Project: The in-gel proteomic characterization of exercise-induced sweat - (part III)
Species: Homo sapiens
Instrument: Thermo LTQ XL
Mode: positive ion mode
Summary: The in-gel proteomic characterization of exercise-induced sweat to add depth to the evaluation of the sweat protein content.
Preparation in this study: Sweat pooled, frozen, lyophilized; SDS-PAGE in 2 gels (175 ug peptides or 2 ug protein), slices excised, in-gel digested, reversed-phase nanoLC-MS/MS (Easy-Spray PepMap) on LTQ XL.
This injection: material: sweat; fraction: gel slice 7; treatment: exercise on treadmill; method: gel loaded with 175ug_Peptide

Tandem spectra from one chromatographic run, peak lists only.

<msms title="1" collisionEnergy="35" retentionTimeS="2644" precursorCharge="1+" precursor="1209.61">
<mz>1191.63 1165.53 1192.60 1174.61 1190.83 1164.36 1181.56 1147.56 1148.63 1073.04</mz>
<int>100 53 38 26 26 19 19 14 12 8</int>
</msms>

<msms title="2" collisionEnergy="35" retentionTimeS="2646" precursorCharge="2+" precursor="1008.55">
<mz>951.29 990.12 836.58 971.61 1045.65 932.36 991.35 1201.71 837.24 1084.43</mz>
<int>100 74 64 58 51 48 40 29 27 25</int>
</msms>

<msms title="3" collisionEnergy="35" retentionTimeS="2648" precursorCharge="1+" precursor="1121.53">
<mz>1103.64 1104.56 425.28 1086.65 1102.98 1091.62 1073.44 1085.48 1056.50 830.49</mz>
<int>100 57 21 17 17 13 11 10 10 8</int>
</msms>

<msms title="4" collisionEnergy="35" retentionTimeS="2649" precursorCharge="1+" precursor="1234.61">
<mz>1216.60 1217.70 1198.50 1186.65 425.27 1064.52 1204.85 1199.66 1203.59 1174.60</mz>
<int>100 33 23 12 12 11 10 9 6 6</int>
</msms>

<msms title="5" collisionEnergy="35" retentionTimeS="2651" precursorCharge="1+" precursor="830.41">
<mz>812.13 785.51 813.05 786.47 793.79 811.49 783.95 715.94 425.28 795.53</mz>
<int>100 50 43 27 23 19 17 17 15 14</int>
</msms>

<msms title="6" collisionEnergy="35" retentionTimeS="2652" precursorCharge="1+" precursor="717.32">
<mz>698.72 699.48 425.38 700.47 681.13 697.04 602.91 682.33 657.83 408.30</mz>
<int>100 42 31 25 23 22 18 18 13 10</int>
</msms>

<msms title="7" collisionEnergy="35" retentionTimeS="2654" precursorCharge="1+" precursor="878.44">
<mz>860.56 859.86 861.46 765.38 850.63 763.64 849.96 833.39 832.01 843.21</mz>
<int>100 88 84 51 44 42 25 21 20 19</int>
</msms>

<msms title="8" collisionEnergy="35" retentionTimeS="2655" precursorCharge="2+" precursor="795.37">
<mz>777.14 776.49 737.89 758.97 738.57 778.00 681.02 659.06 775.00 735.63</mz>
<int>100 69 58 40 38 37 37 32 29 22</int>
</msms>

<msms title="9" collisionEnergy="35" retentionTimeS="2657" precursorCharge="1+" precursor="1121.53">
<mz>1103.56 1104.52 1102.79 425.36 1091.40 1086.59 1085.64 1073.50 842.41 1092.60</mz>
<int>100 54 42 20 19 19 17 10 9 9</int>
</msms>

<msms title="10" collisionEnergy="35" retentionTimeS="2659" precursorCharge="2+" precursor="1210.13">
<mz>1192.66 1191.76 1904.99 1135.92 1144.31 1193.49 1135.25 1126.81 1166.55 1817.90</mz>
<int>100 55 46 46 42 38 33 32 32 28</int>
</msms>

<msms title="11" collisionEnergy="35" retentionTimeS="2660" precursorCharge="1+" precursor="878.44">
<mz>860.30 861.49 850.35 765.30 843.67 764.16 859.09 832.12 842.47 841.72</mz>
<int>100 55 51 31 18 14 11 10 10 9</int>
</msms>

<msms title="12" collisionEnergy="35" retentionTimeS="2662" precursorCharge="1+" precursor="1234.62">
<mz>1216.67 1217.81 1204.41 1198.60 1197.42 1215.58 1214.08 1189.13 1199.61 1119.79</mz>
<int>100 19 16 13 12 11 9 8 8 7</int>
</msms>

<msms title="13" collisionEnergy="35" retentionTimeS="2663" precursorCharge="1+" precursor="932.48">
<mz>914.50 913.64 817.82 902.72 895.79 915.54 885.76 888.55 796.35 890.99</mz>
<int>100 56 45 36 27 26 23 17 12 10</int>
</msms>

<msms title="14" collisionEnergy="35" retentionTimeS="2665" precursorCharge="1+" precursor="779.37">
<mz>761.15 762.43 664.63 551.23 666.40 751.52 732.86 643.04 734.92 742.93</mz>
<int>100 45 30 21 21 15 13 12 12 12</int>
</msms>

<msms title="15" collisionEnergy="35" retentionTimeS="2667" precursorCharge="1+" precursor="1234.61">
<mz>1216.76 1217.73 1216.07 1186.52 1212.24 1197.77 1204.58 1189.89 1206.63 1218.77</mz>
<int>100 72 39 25 24 19 17 15 15 13</int>
</msms>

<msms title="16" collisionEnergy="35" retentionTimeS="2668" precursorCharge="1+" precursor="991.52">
<mz>973.69 972.72 974.65 878.42 963.66 876.83 861.36 956.60 946.49 927.57</mz>
<int>100 75 55 44 29 23 18 17 16 14</int>
</msms>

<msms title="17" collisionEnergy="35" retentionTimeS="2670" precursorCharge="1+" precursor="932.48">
<mz>914.52 913.65 888.60 902.67 915.61 818.12 895.97 912.47 796.01 885.61</mz>
<int>100 65 32 30 28 27 26 19 18 12</int>
</msms>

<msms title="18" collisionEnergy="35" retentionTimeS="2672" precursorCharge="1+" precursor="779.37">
<mz>761.25 762.35 664.65 666.31 751.36 551.38 742.90 760.38 734.47 480.24</mz>
<int>100 75 48 38 31 24 20 20 18 17</int>
</msms>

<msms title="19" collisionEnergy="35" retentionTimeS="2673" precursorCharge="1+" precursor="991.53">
<mz>973.63 974.53 878.61 972.94 963.47 956.44 876.69 946.59 892.25 927.63</mz>
<int>100 95 66 57 46 31 28 25 21 18</int>
</msms>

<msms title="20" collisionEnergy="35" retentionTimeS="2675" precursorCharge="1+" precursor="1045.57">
<mz>1027.63 1026.74 1028.58 1009.09 1015.74 1001.64 930.93 998.64 1014.82 995.35</mz>
<int>100 37 24 23 22 17 15 11 10 9</int>
</msms>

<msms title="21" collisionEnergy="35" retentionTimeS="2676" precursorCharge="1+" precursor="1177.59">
<mz>1159.90 1149.57 1155.88 1159.01 1064.44 1160.79 1141.23 991.46 1130.31 1133.80</mz>
<int>100 60 50 39 38 37 36 26 23 23</int>
</msms>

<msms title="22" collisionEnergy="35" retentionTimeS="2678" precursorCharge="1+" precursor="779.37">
<mz>762.48 761.36 664.38 551.28 751.37 666.42 480.39 744.46 734.33 534.25</mz>
<int>100 90 47 41 38 35 25 25 20 15</int>
</msms>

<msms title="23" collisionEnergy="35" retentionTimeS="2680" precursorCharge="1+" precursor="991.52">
<mz>973.48 974.46 878.52 963.55 892.53 877.63 860.41 946.50 956.64 876.55</mz>
<int>100 83 66 62 28 22 22 20 16 16</int>
</msms>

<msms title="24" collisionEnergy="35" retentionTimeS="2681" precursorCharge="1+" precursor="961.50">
<mz>702.21 846.54 943.56 942.81 685.25 572.29 617.38 815.39 944.52 667.45</mz>
<int>100 92 91 76 62 50 46 44 43 39</int>
</msms>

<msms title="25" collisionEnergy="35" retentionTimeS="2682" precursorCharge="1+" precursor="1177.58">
<mz>1159.60 1160.74 1064.71 1149.64 1158.53 991.64 878.34 1155.99 1078.49 1047.48</mz>
<int>100 54 48 40 37 29 27 23 18 15</int>
</msms>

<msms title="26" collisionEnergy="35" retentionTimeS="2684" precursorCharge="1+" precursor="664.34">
<mz>647.43 646.44 645.77 636.24 551.27 628.23 604.83 619.42 645.10 618.07</mz>
<int>100 93 58 36 32 18 18 17 17 17</int>
</msms>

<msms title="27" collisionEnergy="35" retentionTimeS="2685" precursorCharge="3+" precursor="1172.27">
<mz>1154.50 1153.61 1684.72 1029.92 1440.70 1819.02 1136.67 1619.94 1334.30 1676.92</mz>
<int>100 48 38 37 36 33 30 29 26 24</int>
</msms>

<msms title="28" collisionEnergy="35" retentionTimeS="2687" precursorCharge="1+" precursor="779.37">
<mz>762.48 761.36 664.44 751.35 551.31 666.34 480.33 760.51 744.35 647.42</mz>
<int>100 90 49 41 36 33 29 21 19 18</int>
</msms>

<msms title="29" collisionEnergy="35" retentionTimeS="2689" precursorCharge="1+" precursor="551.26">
<mz>532.98 534.21 523.22 252.17 516.20 515.13 457.18 506.33 531.01 437.31</mz>
<int>100 65 23 15 14 13 11 11 10 10</int>
</msms>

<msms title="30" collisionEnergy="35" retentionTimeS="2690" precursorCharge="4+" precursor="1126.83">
<mz>1281.37 1296.67 1242.67 1052.31 1291.30 1109.57 1344.27 1318.89 1335.09 1415.92</mz>
<int>100 65 58 58 54 52 49 44 38 35</int>
</msms>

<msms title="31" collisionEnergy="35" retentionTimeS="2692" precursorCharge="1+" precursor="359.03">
<mz>341.02 340.24 212.16 342.08 245.13 315.05 331.21 317.92 358.69 323.16</mz>
<int>100 25 17 13 13 10 9 8 7 6</int>
</msms>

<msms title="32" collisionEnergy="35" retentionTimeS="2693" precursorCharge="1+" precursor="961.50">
<mz>928.79 943.99 846.79 943.21 685.30 942.56 702.32 927.72 940.91 617.45</mz>
<int>100 79 79 75 67 61 60 39 38 36</int>
</msms>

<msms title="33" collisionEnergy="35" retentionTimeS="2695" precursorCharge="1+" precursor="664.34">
<mz>646.17 647.41 636.42 619.35 629.33 551.50 618.07 550.82 628.22 549.78</mz>
<int>100 84 27 20 16 14 10 10 10 7</int>
</msms>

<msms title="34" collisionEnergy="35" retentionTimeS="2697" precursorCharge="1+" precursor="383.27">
<mz>355.13 270.03 365.20 237.13 364.56 209.17 338.22 284.15 339.18 347.16</mz>
<int>100 73 49 45 18 14 9 7 6 6</int>
</msms>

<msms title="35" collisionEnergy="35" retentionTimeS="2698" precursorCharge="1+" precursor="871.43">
<mz>725.32 626.33 853.32 697.35 512.27 707.31 743.30 608.23 383.32 598.23</mz>
<int>100 46 37 15 15 13 10 7 7 6</int>
</msms>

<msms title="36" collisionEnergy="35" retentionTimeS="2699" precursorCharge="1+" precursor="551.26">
<mz>534.26 533.18 523.22 252.14 506.28 516.28 438.20 437.17 515.06 532.42</mz>
<int>100 55 30 18 14 14 12 11 8 7</int>
</msms>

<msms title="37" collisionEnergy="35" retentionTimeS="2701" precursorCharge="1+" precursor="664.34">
<mz>647.49 646.54 636.43 551.36 629.44 619.37 645.71 365.17 347.21 550.58</mz>
<int>100 96 51 29 22 22 20 9 8 7</int>
</msms>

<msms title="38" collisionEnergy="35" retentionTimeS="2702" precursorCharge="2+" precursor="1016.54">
<mz>984.72 976.00 927.20 959.20 812.66 932.44 844.45 1201.73 1045.58 845.43</mz>
<int>100 12 11 11 9 5 5 5 5 3</int>
</msms>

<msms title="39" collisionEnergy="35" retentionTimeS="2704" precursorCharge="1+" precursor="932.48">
<mz>914.59 915.53 902.56 913.86 888.55 758.48 741.52 896.53 884.51 897.54</mz>
<int>100 51 44 32 29 20 20 17 16 11</int>
</msms>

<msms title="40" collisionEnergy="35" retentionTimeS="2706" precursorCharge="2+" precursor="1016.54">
<mz>985.21 984.56 959.36 976.07 812.79 927.12 844.62 932.54 1201.79 1045.61</mz>
<int>100 100 24 19 16 11 10 10 8 8</int>
</msms>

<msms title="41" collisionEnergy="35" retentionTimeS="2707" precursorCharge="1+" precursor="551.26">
<mz>534.31 533.37 523.24 252.03 516.25 506.32 438.20 437.18 347.33 532.51</mz>
<int>100 60 33 22 16 15 14 14 9 6</int>
</msms>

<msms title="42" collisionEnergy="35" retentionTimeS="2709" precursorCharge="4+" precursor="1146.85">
<mz>1131.17 1126.70 1445.46 1130.47 1122.24 1414.15 1446.20 932.54 959.34 1218.60</mz>
<int>100 69 14 13 11 10 9 7 7 7</int>
</msms>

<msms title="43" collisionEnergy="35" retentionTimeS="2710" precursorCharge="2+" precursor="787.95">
<mz>756.26 742.80 770.19 932.55</mz>
<int>100 4 3 3</int>
</msms>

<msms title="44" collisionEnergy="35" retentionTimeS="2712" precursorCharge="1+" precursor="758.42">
<mz>741.47 740.60 739.94 714.42 698.55 723.39 696.38 480.22 566.43 722.40</mz>
<int>100 81 40 38 23 18 15 13 13 12</int>
</msms>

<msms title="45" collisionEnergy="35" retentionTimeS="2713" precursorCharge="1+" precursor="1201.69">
<mz>1183.83 1184.78 1141.72 1157.66 1171.77 826.58 1045.61 1183.14 1166.63 1027.65</mz>
<int>100 47 46 37 37 26 22 22 19 18</int>
</msms>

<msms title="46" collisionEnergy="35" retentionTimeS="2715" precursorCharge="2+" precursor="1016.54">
<mz>984.93 959.36 976.36 844.77 927.70 1201.76 812.59 813.26 1045.60 932.60</mz>
<int>100 12 10 7 5 4 4 4 4 4</int>
</msms>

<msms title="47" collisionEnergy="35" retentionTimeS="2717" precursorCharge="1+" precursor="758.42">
<mz>741.48 740.51 739.73 714.51 698.72 723.38 722.24 696.44 567.36 673.49</mz>
<int>100 95 40 37 20 19 18 14 13 13</int>
</msms>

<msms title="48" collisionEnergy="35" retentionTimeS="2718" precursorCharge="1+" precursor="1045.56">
<mz>1027.61 1028.64 1015.55 1001.52 1026.85 758.41 1010.54 1009.43 741.53 983.60</mz>
<int>100 33 31 25 19 17 11 11 10 8</int>
</msms>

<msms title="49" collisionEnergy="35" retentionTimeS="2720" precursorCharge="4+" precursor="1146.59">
<mz>1131.25 1126.92 1126.30 1122.38 1445.62 1413.68 959.05 1130.48 1446.36 1118.42</mz>
<int>100 39 18 13 11 8 6 6 5 5</int>
</msms>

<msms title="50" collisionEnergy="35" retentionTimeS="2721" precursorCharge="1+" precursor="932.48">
<mz>914.54 915.54 902.49 888.76 913.59 758.65 897.51 884.47 817.88 741.57</mz>
<int>100 40 35 29 24 14 11 11 10 10</int>
</msms>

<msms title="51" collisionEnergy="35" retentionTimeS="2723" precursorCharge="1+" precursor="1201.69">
<mz>1183.73 1184.72 1171.77 1141.69 1157.65 1045.57 826.48 1027.68 1166.78 940.60</mz>
<int>100 54 38 37 35 22 18 17 16 15</int>
</msms>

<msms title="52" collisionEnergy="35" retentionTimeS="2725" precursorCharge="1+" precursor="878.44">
<mz>861.52 860.39 850.42 765.42 843.43 761.38 833.52 779.34 551.32 664.34</mz>
<int>100 91 63 54 17 16 13 12 12 10</int>
</msms>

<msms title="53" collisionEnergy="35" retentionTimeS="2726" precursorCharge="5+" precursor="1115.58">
<mz>1099.70 1103.33 1098.82 1229.01 1200.22 1343.61 1257.22 1212.99 1175.54 1184.06</mz>
<int>100 72 43 29 25 25 25 23 22 21</int>
</msms>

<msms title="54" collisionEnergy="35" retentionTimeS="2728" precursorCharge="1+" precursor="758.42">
<mz>740.53 741.45 739.82 714.48 698.47 721.82 480.26 722.75 252.20 462.31</mz>
<int>100 82 37 31 19 16 15 11 9 9</int>
</msms>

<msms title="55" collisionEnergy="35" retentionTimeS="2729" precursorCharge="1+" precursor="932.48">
<mz>914.46 915.52 902.52 888.58 741.51 758.46 896.55 897.58 817.71 521.28</mz>
<int>100 37 36 20 14 12 11 11 9 8</int>
</msms>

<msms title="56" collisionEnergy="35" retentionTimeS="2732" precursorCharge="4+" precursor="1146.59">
<mz>1131.12 1126.56 1445.54 1130.15 1122.14 1413.84 959.13 1045.69 1127.31 1446.34</mz>
<int>100 55 15 13 11 11 9 9 9 7</int>
</msms>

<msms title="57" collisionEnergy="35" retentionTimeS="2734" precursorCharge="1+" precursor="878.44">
<mz>860.64 861.48 850.45 765.35 859.87 833.46 843.49 761.42 779.41 551.31</mz>
<int>100 94 76 73 30 21 19 17 16 14</int>
</msms>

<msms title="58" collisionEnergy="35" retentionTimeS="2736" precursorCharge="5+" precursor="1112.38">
<mz>1225.31 1171.74 1253.53 1281.72 1196.51 1201.76 1053.02 1438.54 1437.63 958.84</mz>
<int>100 57 49 44 41 39 37 34 33 32</int>
</msms>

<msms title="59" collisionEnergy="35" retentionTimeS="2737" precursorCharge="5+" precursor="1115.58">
<mz>1103.47 1100.02 1229.20 1343.96 1099.20 1213.12 964.47 1045.68 932.62 1201.78</mz>
<int>100 66 48 46 41 30 30 28 27 27</int>
</msms>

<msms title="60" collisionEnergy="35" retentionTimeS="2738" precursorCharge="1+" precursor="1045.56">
<mz>1027.55 1015.67 1028.60 1001.50 758.37 997.58 1009.39 1010.50 741.51 845.66</mz>
<int>100 31 29 24 11 10 9 8 7 7</int>
</msms>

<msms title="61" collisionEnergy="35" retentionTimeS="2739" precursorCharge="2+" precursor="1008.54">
<mz>836.87 932.54 1045.64 951.14 951.79 1201.80 971.50 758.50 1084.67 933.50</mz>
<int>100 62 58 56 55 55 49 27 26 22</int>
</msms>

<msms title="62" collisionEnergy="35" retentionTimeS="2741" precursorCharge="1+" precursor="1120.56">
<mz>1102.65 1103.58 1007.62 1092.57 1006.99 1021.49 878.67 1085.43 991.54 1075.66</mz>
<int>100 87 62 53 28 23 20 19 18 15</int>
</msms>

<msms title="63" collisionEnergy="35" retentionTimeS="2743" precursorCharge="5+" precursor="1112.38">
<mz>1225.14 1171.54 1053.23 1281.91 1196.11 958.80 1201.70 1253.18 1438.13 1220.52</mz>
<int>100 57 51 49 41 37 36 34 33 28</int>
</msms>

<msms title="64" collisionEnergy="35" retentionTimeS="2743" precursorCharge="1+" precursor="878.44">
<mz>860.61 861.51 850.45 765.32 843.49 833.57 859.81 761.36 779.45 664.43</mz>
<int>100 90 69 66 18 18 17 15 14 13</int>
</msms>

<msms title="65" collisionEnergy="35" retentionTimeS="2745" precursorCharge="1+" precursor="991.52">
<mz>973.65 974.64 878.53 963.58 972.81 877.72 962.89 946.64 860.55 892.58</mz>
<int>100 96 86 60 55 41 28 23 23 22</int>
</msms>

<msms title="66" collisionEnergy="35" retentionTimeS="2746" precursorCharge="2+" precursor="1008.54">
<mz>951.33 932.56 836.51 1201.83 1045.65 971.50 837.12 1084.55 758.48 1202.77</mz>
<int>100 63 55 52 52 47 32 29 26 24</int>
</msms>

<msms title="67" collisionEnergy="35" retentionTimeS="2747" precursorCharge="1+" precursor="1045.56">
<mz>1027.57 1028.72 1001.71 1015.58 758.51 1009.56 845.56 983.66 1010.62 741.44</mz>
<int>100 35 19 19 13 9 8 7 7 6</int>
</msms>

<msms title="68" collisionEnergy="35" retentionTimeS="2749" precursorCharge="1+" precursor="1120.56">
<mz>1102.76 1007.66 1103.65 1092.64 1102.05 878.42 991.56 1021.52 1006.88 1075.61</mz>
<int>100 77 70 48 30 26 21 19 19 16</int>
</msms>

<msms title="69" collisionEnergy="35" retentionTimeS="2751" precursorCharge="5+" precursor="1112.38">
<mz>1225.32 1253.50 958.91 1196.16 1053.54 1343.59 1282.29 1202.01 1224.57 1438.82</mz>
<int>100 58 57 49 47 40 39 38 38 37</int>
</msms>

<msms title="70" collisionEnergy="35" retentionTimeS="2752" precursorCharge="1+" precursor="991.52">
<mz>973.54 974.47 878.50 972.61 963.58 877.70 962.77 946.61 892.43 956.46</mz>
<int>100 87 73 58 44 40 33 30 20 19</int>
</msms>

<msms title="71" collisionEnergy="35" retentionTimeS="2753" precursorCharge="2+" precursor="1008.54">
<mz>951.11 836.54 932.54 1045.66 1201.73 971.52 951.74 837.21 1084.59 991.39</mz>
<int>100 99 95 88 84 76 64 49 44 41</int>
</msms>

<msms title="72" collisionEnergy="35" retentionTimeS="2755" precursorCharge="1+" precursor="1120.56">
<mz>1102.69 1103.64 1092.51 1007.61 1006.98 878.45 1021.43 1075.61 1101.98 991.60</mz>
<int>100 85 57 52 36 29 21 20 19 18</int>
</msms>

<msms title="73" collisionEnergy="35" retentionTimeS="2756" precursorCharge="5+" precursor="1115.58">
<mz>1103.30 1099.43 1100.13 1229.23 1200.38 932.51 1343.47 1175.54 1045.60 951.32</mz>
<int>100 67 47 33 28 27 25 25 24 24</int>
</msms>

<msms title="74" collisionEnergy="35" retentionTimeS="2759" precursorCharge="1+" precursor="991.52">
<mz>974.64 973.59 878.63 963.60 972.66 877.78 946.62 962.64 860.54 892.47</mz>
<int>100 95 83 58 38 34 28 23 20 18</int>
</msms>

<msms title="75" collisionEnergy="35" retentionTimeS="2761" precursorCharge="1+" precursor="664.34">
<mz>647.38 646.63 636.31 645.85 629.24 551.29 619.38 347.25 550.34 478.30</mz>
<int>100 88 35 28 25 23 23 9 8 8</int>
</msms>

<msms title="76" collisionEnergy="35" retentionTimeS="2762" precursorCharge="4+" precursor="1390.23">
<mz>1480.88 1437.73 1594.81 1561.29 1632.95 1316.11 1343.55 1506.02 1670.65 1561.99</mz>
<int>100 97 81 80 73 63 58 56 51 50</int>
</msms>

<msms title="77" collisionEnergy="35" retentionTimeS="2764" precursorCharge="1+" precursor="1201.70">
<mz>1183.69 1184.69 1141.73 1171.77 1157.80 1045.72 1166.74 940.58 1027.65 758.47</mz>
<int>100 47 42 27 25 21 19 18 17 16</int>
</msms>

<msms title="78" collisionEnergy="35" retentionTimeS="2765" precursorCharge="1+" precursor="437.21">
<mz>409.21 419.26 249.05 267.19 323.98 221.06 418.61 352.16 251.14 156.01</mz>
<int>100 74 68 57 26 13 12 11 11 10</int>
</msms>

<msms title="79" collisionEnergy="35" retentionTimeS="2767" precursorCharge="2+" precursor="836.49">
<mz>1045.62 932.54 627.45 740.52 1201.71 758.53 601.55 827.65 1046.65 933.63</mz>
<int>100 95 64 43 43 39 36 33 33 30</int>
</msms>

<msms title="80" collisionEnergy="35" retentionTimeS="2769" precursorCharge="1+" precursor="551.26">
<mz>534.30 533.32 523.29 252.16 516.30 438.20 506.28 437.32 347.21 363.17</mz>
<int>100 38 32 19 14 12 12 8 8 7</int>
</msms>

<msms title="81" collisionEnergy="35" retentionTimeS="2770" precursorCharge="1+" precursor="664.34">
<mz>647.37 646.47 636.44 551.24 629.40 619.36 645.57 347.10 628.16 252.14</mz>
<int>100 77 37 19 18 17 13 9 8 7</int>
</msms>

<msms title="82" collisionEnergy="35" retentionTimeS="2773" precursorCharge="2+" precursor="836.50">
<mz>932.51 1045.63 627.44 740.55 1201.77 758.50 601.61 658.12 1046.69 933.58</mz>
<int>100 92 64 54 39 36 32 30 29 26</int>
</msms>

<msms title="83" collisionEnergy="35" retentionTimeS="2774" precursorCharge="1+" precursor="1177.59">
<mz>1159.68 1160.71 878.52 1149.72 1064.57 1102.66 860.32 1159.02 1132.46 1078.45</mz>
<int>100 100 75 50 48 39 32 26 25 19</int>
</msms>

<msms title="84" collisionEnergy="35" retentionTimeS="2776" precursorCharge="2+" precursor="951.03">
<mz>836.53 932.52 1045.56 1201.71 837.14 856.53 758.49 933.50 845.70 1314.82</mz>
<int>100 91 71 70 61 51 33 32 30 24</int>
</msms>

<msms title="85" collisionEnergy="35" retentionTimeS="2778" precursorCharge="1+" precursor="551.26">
<mz>534.28 533.41 523.22 252.10 516.26 506.33 438.23 437.25 347.20 363.09</mz>
<int>100 56 32 23 17 15 13 11 10 8</int>
</msms>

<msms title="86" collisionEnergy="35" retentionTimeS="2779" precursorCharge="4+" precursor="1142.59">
<mz>1437.91 1201.68 1437.15 1045.69 1428.66 932.55 836.89 1288.97 1337.64 1213.18</mz>
<int>100 73 63 49 42 39 35 33 32 32</int>
</msms>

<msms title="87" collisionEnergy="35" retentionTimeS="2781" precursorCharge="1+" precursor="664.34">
<mz>647.43 646.61 636.33 645.79 551.26 619.53 629.48 365.16 347.19 478.41</mz>
<int>100 83 36 31 26 17 16 9 9 8</int>
</msms>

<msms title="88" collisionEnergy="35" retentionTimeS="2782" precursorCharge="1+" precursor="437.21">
<mz>409.25 419.15 249.06 267.11 324.16 221.15 251.24 352.17 156.12 391.25</mz>
<int>100 82 67 59 21 13 11 10 8 7</int>
</msms>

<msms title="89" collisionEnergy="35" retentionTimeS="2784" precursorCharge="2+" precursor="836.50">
<mz>932.51 1045.63 627.43 740.51 758.50 1201.81 714.69 601.60 827.76 658.19</mz>
<int>100 95 65 54 47 41 39 36 32 31</int>
</msms>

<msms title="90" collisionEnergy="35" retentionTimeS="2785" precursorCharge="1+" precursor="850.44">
<mz>779.37 833.48 718.39 664.35 832.60 605.27 551.24 831.72 647.35 639.38</mz>
<int>100 70 51 49 37 28 15 15 13 12</int>
</msms>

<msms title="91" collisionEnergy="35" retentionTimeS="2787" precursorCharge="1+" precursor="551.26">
<mz>534.29 533.26 523.23 252.13 516.25 506.31 438.25 437.32 347.26 363.15</mz>
<int>100 43 28 20 14 12 11 9 8 7</int>
</msms>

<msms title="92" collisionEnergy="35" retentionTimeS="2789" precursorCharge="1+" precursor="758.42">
<mz>741.47 740.56 714.51 698.38 739.88 566.41 480.33 723.51 722.62 713.90</mz>
<int>100 93 30 22 18 14 13 12 12 11</int>
</msms>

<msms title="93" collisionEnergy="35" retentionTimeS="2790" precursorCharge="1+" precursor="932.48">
<mz>914.48 902.50 915.52 888.64 758.50 741.44 897.48 884.53 896.62 698.44</mz>
<int>100 41 38 25 16 13 12 12 10 8</int>
</msms>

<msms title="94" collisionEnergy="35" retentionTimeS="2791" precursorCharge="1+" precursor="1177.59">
<mz>1159.62 1160.66 1149.67 1064.51 878.58 1102.53 991.54 973.55 1132.76 860.56</mz>
<int>100 70 59 46 44 27 25 19 18 17</int>
</msms>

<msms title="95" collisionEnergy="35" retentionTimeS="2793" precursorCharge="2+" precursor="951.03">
<mz>932.51 1045.56 836.59 856.46 1201.72 758.54 1125.49 933.82 658.00 837.26</mz>
<int>100 74 63 63 40 39 31 22 20 19</int>
</msms>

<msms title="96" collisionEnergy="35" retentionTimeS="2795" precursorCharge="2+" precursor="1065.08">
<mz>951.32 836.72 1045.68 1201.81 932.62 1046.96 1197.68 758.50 1047.81 845.52</mz>
<int>100 84 62 54 52 34 30 27 26 20</int>
</msms>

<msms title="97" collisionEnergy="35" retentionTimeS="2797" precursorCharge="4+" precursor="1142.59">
<mz>1201.81 1437.17 1437.92 959.11 1126.57 951.35 1438.73 932.49 1045.74 1258.61</mz>
<int>100 86 78 57 57 54 52 51 51 40</int>
</msms>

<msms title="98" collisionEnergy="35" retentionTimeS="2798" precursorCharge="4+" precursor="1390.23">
<mz>1594.54 1480.92 1561.27 1437.64 1201.87 1505.97 1633.01 1343.53 1316.02 932.57</mz>
<int>100 98 86 84 78 78 76 75 64 51</int>
</msms>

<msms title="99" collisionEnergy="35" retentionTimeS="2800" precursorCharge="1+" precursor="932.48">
<mz>914.62 902.48 915.55 913.92 888.61 741.59 758.53 897.50 896.52 884.54</mz>
<int>100 64 62 36 33 25 17 15 14 13</int>
</msms>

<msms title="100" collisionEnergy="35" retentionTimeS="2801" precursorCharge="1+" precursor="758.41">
<mz>740.51 741.44 714.43 698.46 739.79 480.30 497.20 723.58 434.02 722.79</mz>
<int>100 98 40 23 16 13 12 12 11 11</int>
</msms>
